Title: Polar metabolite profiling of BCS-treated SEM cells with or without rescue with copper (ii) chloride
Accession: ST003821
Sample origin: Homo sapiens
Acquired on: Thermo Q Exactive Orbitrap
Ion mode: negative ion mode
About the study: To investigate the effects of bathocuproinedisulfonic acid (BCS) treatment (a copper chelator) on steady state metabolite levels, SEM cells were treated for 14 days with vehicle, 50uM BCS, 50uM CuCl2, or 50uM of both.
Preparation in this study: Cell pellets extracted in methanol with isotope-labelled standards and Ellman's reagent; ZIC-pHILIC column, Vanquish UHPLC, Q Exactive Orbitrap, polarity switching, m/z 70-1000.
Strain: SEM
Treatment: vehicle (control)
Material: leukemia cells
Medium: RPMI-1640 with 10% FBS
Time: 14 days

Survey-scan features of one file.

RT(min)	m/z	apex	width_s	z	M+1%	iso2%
8.17	309.064	7.5e7	13	1	9	2
8.20	271.067	4.7e6	7	1	9	-
8.22	245.043	6.4e6	10	1	7	-
8.22	88.040	2.0e6	16	-	-	-
8.24	279.053	1.2e8	10	1	8	2
8.24	278.057	2.9e7	10	-	-	-
8.25	307.048	2.5e7	18	1	10	-
8.25	306.052	6.5e6	18	-	-	-
8.25	316.991	2.2e6	10	1	14	-
8.27	197.987	1.3e7	15	-	-	-
8.27	320.998	7.9e6	9	1	7	9
8.27	88.004	4.1e6	6	-	-	-
8.30	190.036	4.4e7	10	1	6	1
8.30	96.970	1.2e7	19	-	-	-
8.30	98.967	5.1e6	21	-	-	-
8.30	334.059	4.4e6	7	1	14	-
8.30	293.052	4.0e6	9	1	12	-
8.30	88.040	3.9e6	9	-	-	-
8.30	160.025	2.8e6	12	-	-	-
8.30	133.014	2.8e6	13	-	-	-
8.30	145.014	2.4e6	9	-	-	-
8.30	364.070	2.1e6	10	1	20	-
8.32	129.019	3.0e7	9	1	6	-
8.32	191.020	2.3e7	9	1	6	1
8.32	334.046	4.6e6	7	-	-	-
8.32	85.029	2.0e6	9	-	-	-
8.34	335.043	1.9e7	7	1	10	3
8.34	365.054	7.5e6	7	1	12	-
8.34	383.047	4.3e6	6	1	14	4
8.34	390.049	2.3e6	7	1	16	-
8.34	363.038	7.6e6	6	1	12	-
8.34	391.033	4.5e6	6	1	12	5
8.34	362.041	2.1e6	8	-	-	-
8.47	139.985	3.1e6	12	-	-	-
8.47	161.009	2.2e6	24	-	-	-
8.47	87.009	2.0e6	24	1	4	-
8.47	127.004	2.0e6	13	-	-	-
8.49	231.051	2.1e6	8	1	10	-
8.54	237.062	2.2e6	15	-	-	-
8.57	94.981	7.8e6	11	-	-	-
8.59	309.064	4.0e6	7	-	-	-
8.62	369.085	2.6e6	10	1	16	3
8.64	195.051	1.1e7	12	1	7	-
8.67	165.096	2.9e6	9	-	-	-
8.67	164.983	2.3e6	6	-	-	-
8.69	331.089	1.0e7	11	1	11	3
8.69	129.019	5.7e6	12	1	4	-
8.69	231.062	2.7e6	10	1	10	-
8.69	373.045	2.7e6	10	1	13	-
8.72	165.040	7.2e8	12	1	6	1
8.72	339.074	1.8e8	12	1	12	3
8.72	338.078	4.5e7	12	-	-	-
8.72	353.070	5.4e6	13	1	10	4
8.79	130.051	4.8e6	12	1	7	-
8.79	422.143	2.2e6	9	1	15	-
8.84	168.012	4.7e6	46	-	-	-
8.84	171.006	4.3e6	10	1	3	-
8.84	318.096	3.0e6	10	1	9	3
8.84	307.048	2.7e6	16	1	10	-
8.86	245.030	2.6e6	19	1	11	-
8.89	130.051	2.7e6	7	-	-	-
8.89	135.030	2.7e6	6	-	-	-
8.91	94.981	9.1e6	68	-	-	-
8.94	259.046	6.1e6	10	1	9	2
9.01	124.007	2.7e7	12	1	2	5
9.11	163.025	6.5e6	13	1	6	21
9.14	127.051	2.7e6	10	1	6	-
9.16	145.062	3.9e7	10	1	5	1
9.21	323.062	5.1e6	12	1	13	-
9.23	662.104	3.0e6	10	1	28	-
9.29	261.073	3.1e6	10	1	10	2
9.31	131.046	1.0e7	12	1	4	1
9.38	161.046	2.8e6	9	1	7	-
9.43	188.057	3.4e6	12	1	7	-
9.46	75.009	6.3e6	12	-	-	-
9.51	182.010	3.5e6	10	1	10	-
9.51	229.977	2.7e6	9	1	7	5
9.56	315.082	5.3e6	10	1	15	2
9.58	146.046	2.5e8	12	1	6	1
9.58	128.035	3.3e7	12	1	6	1
9.58	152.060	4.5e6	12	-	-	-
9.58	102.056	3.2e6	12	1	6	-
9.61	214.049	5.9e6	10	1	6	4
9.61	331.072	3.6e6	40	1	12	-
9.66	160.025	3.0e6	30	1	6	-
9.68	247.046	2.1e6	12	1	12	2
9.73	182.059	1.4e7	15	1	6	-
9.73	244.059	1.1e7	13	1	7	-
9.76	174.041	3.1e7	9	1	7	1
9.76	96.970	1.1e7	15	-	-	-
9.81	132.030	5.6e6	12	1	4	-
9.81	137.041	3.6e6	12	-	-	-
9.88	75.009	7.8e6	16	-	-	-
9.88	87.009	1.9e6	10	-	-	-
9.90	277.944	7.2e6	9	1	8	9
9.93	251.024	2.2e6	9	2	16	-
9.95	503.054	7.2e7	11	1	21	10
9.95	304.061	3.2e7	11	1	11	4
9.95	506.058	6.7e6	11	1	17	9
9.95	307.065	2.4e6	11	1	11	-
